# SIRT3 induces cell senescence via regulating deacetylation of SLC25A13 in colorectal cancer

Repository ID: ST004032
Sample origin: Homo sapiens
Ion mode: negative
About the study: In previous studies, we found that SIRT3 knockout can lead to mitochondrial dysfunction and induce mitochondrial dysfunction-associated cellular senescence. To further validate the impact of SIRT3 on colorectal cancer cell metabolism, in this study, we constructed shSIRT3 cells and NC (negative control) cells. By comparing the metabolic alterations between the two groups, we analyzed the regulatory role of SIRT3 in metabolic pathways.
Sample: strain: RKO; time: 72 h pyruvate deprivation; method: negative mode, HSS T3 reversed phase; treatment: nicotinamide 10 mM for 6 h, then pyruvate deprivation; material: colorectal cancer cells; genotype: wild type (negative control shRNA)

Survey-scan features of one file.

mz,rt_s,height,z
133.012,468,3.3e5,-
160.840,469,2.9e5,-
224.825,471,2.5e5,-
157.861,472,3.0e5,-
134.045,473,2.1e6,-
129.017,473,9.1e5,-
103.918,473,6.9e5,-
193.034,473,2.6e5,-
178.982,473,1.7e5,-
199.803,474,1.9e6,-
122.892,474,4.1e5,-
193.814,474,2.1e5,-
207.835,475,1.9e6,-
209.832,475,6.2e5,-
88.989,475,3.6e5,-
162.837,475,3.4e5,-
88.990,475,1.8e5,-
122.023,477,1.0e6,-
89.989,478,6.1e5,-
205.838,479,2.1e6,-
215.867,479,1.3e6,-
217.864,479,8.3e5,-
103.918,479,5.9e5,-
352.852,479,5.0e5,-
241.891,479,3.5e5,-
90.990,479,2.6e5,-
159.858,479,2.1e5,-
117.017,480,2.0e6,-
225.896,480,1.1e6,-
631.936,480,5.1e5,-
227.893,480,3.9e5,-
606.072,481,1.6e6,1
201.112,481,1.9e5,-
215.127,481,1.7e5,-
549.179,483,2.1e6,-
446.095,483,2.1e6,-
312.094,483,2.1e6,1
191.018,483,2.0e6,-
601.150,483,2.0e6,-
483.219,483,1.9e6,-
